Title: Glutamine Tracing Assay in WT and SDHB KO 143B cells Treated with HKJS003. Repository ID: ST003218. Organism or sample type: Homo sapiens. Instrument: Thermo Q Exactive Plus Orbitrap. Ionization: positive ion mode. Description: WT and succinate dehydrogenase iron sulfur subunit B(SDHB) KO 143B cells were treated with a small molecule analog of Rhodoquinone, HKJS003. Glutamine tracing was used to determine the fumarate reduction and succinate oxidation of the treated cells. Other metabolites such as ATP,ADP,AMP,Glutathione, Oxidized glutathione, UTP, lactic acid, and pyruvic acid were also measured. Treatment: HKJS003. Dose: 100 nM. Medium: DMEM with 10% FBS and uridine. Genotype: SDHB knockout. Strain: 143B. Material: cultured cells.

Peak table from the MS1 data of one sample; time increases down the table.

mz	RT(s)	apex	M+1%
178.133	207	5.7e4	-
167.102	207	4.1e4	-
176.038	209	1.2e5	-
210.197	209	4.4e4	-
251.201	209	3.2e4	-
222.112	209	3.1e4	-
537.395	209	2.8e4	-
153.066	209	2.2e4	-
297.090	212	3.8e4	-
149.060	212	2.9e4	-
478.108	213	2.2e5	23
132.081	213	4.8e4	-
188.092	213	4.4e4	-
532.412	213	2.9e4	-
87.100	213	2.2e4	-
91.055	215	2.9e5	-
264.125	215	4.6e4	-
193.109	215	3.1e4	-
228.269	215	2.7e4	-
152.082	215	2.3e4	-
137.065	215	2.1e4	-
246.170	216	2.8e5	17
494.082	216	4.8e4	-
126.103	216	2.8e4	-
234.185	216	2.6e4	-
166.123	216	2.4e4	-
150.092	216	2.3e4	-
324.217	216	2.2e4	-
180.138	216	2.1e4	-
123.117	216	2.1e4	-
196.133	218	7.7e4	-
133.080	218	2.9e4	-
105.074	218	2.3e4	-
184.074	218	2.2e4	-
91.055	219	2.3e5	-
105.045	219	9.7e4	-
74.099	219	3.1e4	-
143.118	219	2.5e4	-
122.081	221	2.9e4	-
75.094	221	2.2e4	-
134.060	222	1.0e5	-
252.109	222	5.8e4	-
213.149	222	2.6e4	-
123.081	222	2.2e4	-
473.305	222	2.1e4	-
139.050	224	3.8e5	7
244.154	224	4.5e4	-
170.118	224	3.7e4	-
159.100	224	2.8e4	-
255.195	224	2.3e4	-
83.050	224	2.2e4	-
120.056	225	8.1e4	-
337.144	225	6.6e4	-
185.129	225	2.8e4	-
280.163	225	2.7e4	-
387.137	225	2.4e4	-
569.501	225	2.2e4	-
122.085	226	4.1e4	-
222.149	226	2.6e4	-
105.069	226	2.6e4	-
615.487	226	2.4e4	-
160.133	226	2.2e4	-
230.248	228	7.6e4	-
236.060	228	4.2e4	-
153.077	228	3.9e4	-
265.109	228	3.8e4	-
177.139	228	3.8e4	-
600.468	228	2.9e4	-
170.153	229	4.1e4	-
104.037	229	3.8e4	-
87.056	229	3.0e4	-
160.901	229	3.0e4	-
153.091	229	2.1e4	-
257.150	229	2.1e4	-
171.078	231	1.7e5	-
195.081	231	7.1e4	-
208.133	231	3.6e4	-
221.074	231	3.4e4	-
273.059	231	3.1e4	-
175.090	231	2.9e4	-
86.097	232	4.1e5	-
124.076	232	2.8e5	-
196.078	232	2.4e5	-
106.066	232	5.3e4	-
130.154	232	5.0e4	-
439.383	232	4.2e4	-
141.139	232	3.9e4	-
520.333	232	3.1e4	-
150.092	232	2.5e4	-
178.133	232	2.5e4	-
137.065	232	2.2e4	-
128.954	234	3.4e5	-
274.055	234	9.9e4	-
105.045	234	9.2e4	-
229.155	234	8.4e4	-
347.141	234	6.8e4	-
193.098	234	4.8e4	-
283.104	234	4.6e4	-
246.152	234	4.0e4	-
186.004	234	3.4e4	-
154.098	234	2.9e4	-
120.066	234	2.6e4	-
142.098	234	2.5e4	-
140.071	234	2.5e4	-
141.066	234	2.5e4	-
279.101	234	2.5e4	-
458.348	234	2.3e4	-
187.144	234	2.2e4	-
113.071	235	6.7e4	-
512.416	235	6.1e4	-
170.102	235	4.8e4	-
118.091	235	4.4e4	-
385.178	235	4.2e4	-
170.010	235	4.0e4	-
546.400	235	3.9e4	-
188.111	235	3.4e4	-
722.505	235	3.3e4	-
213.149	235	3.2e4	-
138.055	235	3.1e4	-
133.099	235	2.8e4	-
186.149	235	2.8e4	-
473.305	235	2.5e4	-
144.928	237	1.5e5	-
167.154	237	8.3e4	-
136.112	237	4.3e4	-
206.118	237	4.1e4	-
148.994	237	3.7e4	-
590.427	237	3.0e4	-
659.514	237	2.9e4	-
285.181	237	2.2e4	-
92.037	238	2.6e5	-
105.045	238	8.3e4	-
515.413	238	4.6e4	-
122.060	238	4.2e4	-
373.121	238	4.1e4	-
113.060	238	2.2e4	-
180.138	238	2.1e4	-
167.082	240	4.6e4	-
98.061	240	4.1e4	-
74.099	240	3.8e4	-
634.453	240	3.7e4	-
305.086	240	2.9e4	-
168.946	240	2.7e4	-
149.060	240	2.5e4	-
152.017	240	2.4e4	-
151.062	241	8.7e4	-
144.102	241	4.1e4	-
163.112	241	2.8e4	-
141.051	241	2.6e4	-
162.055	243	8.6e4	-
78.956	243	3.6e4	-
126.128	243	3.3e4	-
85.029	244	4.8e4	-
343.131	244	3.6e4	-
393.298	244	3.1e4	-
126.055	244	2.7e4	-
324.217	244	2.3e4	-
532.411	244	2.2e4	-
208.063	244	2.0e4	-
91.055	245	1.1e5	-
156.999	245	1.0e5	-
189.123	245	4.0e4	-
387.137	245	2.8e4	-
363.310	245	2.7e4	-
115.070	245	2.7e4	-
251.185	245	2.4e4	-
72.081	247	2.6e5	-
483.409	247	3.7e4	-
398.174	247	3.5e4	-
126.103	247	2.8e4	-
87.056	247	2.5e4	-
156.113	247	2.1e4	-
113.035	248	6.9e4	-
337.102	248	3.5e4	-
133.064	248	3.0e4	-
476.307	248	3.0e4	-
234.185	248	2.6e4	-
186.222	248	2.6e4	-
314.325	248	2.6e4	-
188.130	248	2.3e4	-
187.108	248	2.3e4	-
300.290	248	2.3e4	-
105.045	250	8.4e4	-
118.082	250	4.5e4	-
139.988	250	3.2e4	-
185.129	250	2.6e4	-
88.073	250	2.3e4	-
269.161	251	5.0e4	-
87.100	251	3.1e4	-
678.479	251	2.7e4	-
340.394	251	2.2e4	-
96.064	251	2.1e4	-
251.201	253	2.8e4	-
166.123	253	2.6e4	-
105.111	254	4.1e4	-
137.071	254	4.0e4	-
172.043	254	3.7e4	-
74.099	254	3.1e4	-
150.092	254	2.5e4	-
165.102	254	2.4e4	-
257.149	254	2.4e4	-
137.046	256	1.6e5	-
273.059	256	5.9e4	-
271.095	256	4.8e4	-
222.149	256	3.0e4	-
143.118	256	2.1e4	-
182.165	256	2.1e4	-
251.078	257	1.4e5	-
84.064	257	3.4e4	-
212.033	257	3.4e4	-
167.107	257	2.9e4	-
123.081	257	2.6e4	-
154.990	259	1.0e5	-
197.129	259	7.0e4	-
269.101	259	5.5e4	-
289.034	259	2.9e4	-
412.189	259	2.7e4	-
219.134	260	3.9e4	-
147.055	260	2.9e4	-
538.390	260	2.6e4	-
72.081	262	2.4e5	-
267.174	262	2.3e5	16
134.027	262	2.1e5	-
186.004	262	3.3e4	-
84.045	262	3.3e4	-
600.468	262	2.8e4	-
406.263	262	2.8e4	-
680.480	262	2.5e4	-
306.300	262	2.3e4	-
282.054	262	2.2e4	-
140.038	263	8.4e4	-
266.080	263	6.1e4	-
257.113	263	4.6e4	-
113.048	263	3.4e4	-
126.055	263	3.0e4	-
133.099	263	2.9e4	-
168.138	263	2.4e4	-
90.055	264	2.3e5	-
260.072	264	2.2e5	12
112.051	264	1.2e5	-
180.102	264	3.7e4	-
145.097	264	3.6e4	-
91.095	264	2.6e4	-
74.061	266	3.8e5	-
91.055	266	8.5e4	-
297.243	266	5.6e4	-
160.043	266	5.2e4	-
125.038	266	4.1e4	-
576.258	266	3.8e4	-
571.461	266	3.7e4	-
228.196	266	3.5e4	-
158.165	266	3.3e4	-
485.191	266	3.2e4	-
101.116	266	3.2e4	-
533.443	266	3.2e4	-
502.374	266	3.1e4	-
455.186	266	3.1e4	-
234.185	266	3.0e4	-
244.191	266	3.0e4	-
508.343	266	2.8e4	-
159.100	266	2.7e4	-
132.081	266	2.6e4	-
133.080	266	2.3e4	-
220.096	267	4.8e4	-
463.209	267	4.7e4	-
258.108	267	4.6e4	-
319.284	267	3.6e4	-
265.176	267	3.0e4	-
304.300	267	2.7e4	-
172.147	267	2.3e4	-
163.112	267	2.1e4	-
75.100	269	2.5e5	-
220.104	269	1.1e5	-
143.154	269	9.2e4	-
280.056	269	8.8e4	-
220.136	269	6.3e4	-
140.071	269	6.1e4	-
116.035	269	5.4e4	-
245.118	269	4.9e4	-
72.045	269	4.6e4	-
118.091	269	4.3e4	-
220.070	269	4.1e4	-
242.112	269	4.1e4	-
320.077	269	4.0e4	-
537.395	269	3.2e4	-
147.169	269	2.6e4	-
255.196	269	2.4e4	-
117.067	269	2.3e4	-
346.074	270	8.0e4	-
174.113	270	7.2e4	-
475.170	270	6.2e4	-
447.215	270	6.0e4	-
349.060	270	5.1e4	-
125.082	270	4.7e4	-
118.082	270	4.4e4	-
305.125	270	4.0e4	-
134.081	270	3.8e4	-
499.167	270	3.4e4	-
521.149	270	3.3e4	-
232.170	270	3.2e4	-
205.086	270	2.9e4	-
122.081	270	2.5e4	-
138.103	270	2.4e4	-
83.049	270	2.4e4	-
258.074	272	3.6e5	-
90.056	272	3.5e5	-
461.211	272	2.0e5	-
246.114	272	1.4e5	-
483.193	272	1.3e5	40
323.095	272	5.1e4	-
469.197	272	4.5e4	-
176.107	272	3.9e4	-
176.038	272	3.4e4	-
424.051	272	2.6e4	-
162.113	272	2.6e4	-
126.103	272	2.1e4	-
221.116	273	2.1e5	-
324.092	273	1.5e5	-
126.066	273	1.1e5	-
505.175	273	8.6e4	-
99.056	273	6.9e4	-
160.097	273	5.7e4	-
290.124	273	4.5e4	-
391.072	273	3.9e4	-
492.272	273	3.9e4	-
208.134	273	3.8e4	-
227.164	273	3.6e4	-
236.073	273	3.3e4	-
395.356	273	3.3e4	-
220.127	275	2.2e5	-
209.104	275	1.6e5	-
139.053	275	1.4e5	-
105.045	275	9.4e4	-
220.085	275	5.1e4	-
220.144	275	5.1e4	-
304.074	275	4.7e4	-
124.041	275	3.6e4	-
590.427	275	3.3e4	-
182.106	275	2.9e4	-
200.128	275	2.5e4	-
120.081	276	2.7e5	-
193.097	276	1.9e5	19
156.102	276	6.1e4	-
128.082	276	5.9e4	-
223.125	276	5.3e4	-
220.154	276	4.7e4	-
165.114	276	4.1e4	-
96.056	276	3.8e4	-
210.113	276	3.5e4	-
546.400	276	3.3e4	-
154.123	276	2.5e4	-
264.082	277	3.7e5	13
137.059	277	1.5e5	-
180.077	277	1.4e5	-
98.024	277	7.7e4	-
309.127	277	7.6e4	-
372.243	277	7.3e4	-
140.050	277	5.5e4	-
112.076	277	5.3e4	-
286.064	277	5.1e4	-
178.053	277	4.9e4	-
242.113	277	4.8e4	-
283.114	277	3.9e4	-
220.148	277	3.7e4	-
75.094	277	2.9e4	-
168.123	277	2.7e4	-
200.201	277	2.6e4	-
90.056	279	3.2e5	-
115.087	279	1.8e5	-
375.099	279	1.6e5	-
369.150	279	6.8e4	-
220.097	279	6.4e4	-
453.188	279	4.7e4	-
163.133	279	4.3e4	-
146.154	279	4.1e4	-
241.180	279	4.0e4	-
213.149	279	3.9e4	-
152.057	279	2.9e4	-
138.066	280	1.1e5	-
118.082	280	5.2e4	-
113.060	280	3.7e4	-
220.225	280	3.3e4	-
83.086	280	3.3e4	-
186.004	280	3.3e4	-
219.077	280	2.7e4	-
115.064	282	3.9e5	-
86.061	282	3.4e5	-
123.056	282	3.3e5	-
114.062	282	2.3e5	-
114.061	282	1.0e5	-
114.058	282	4.8e4	-
103.087	282	4.4e4	-
192.102	282	3.9e4	-
198.113	282	3.4e4	-
220.170	282	2.8e4	-
230.175	282	2.1e4	-
95.061	283	3.1e5	-
166.072	283	2.0e5	-
355.159	283	6.5e4	-
151.087	283	4.7e4	-
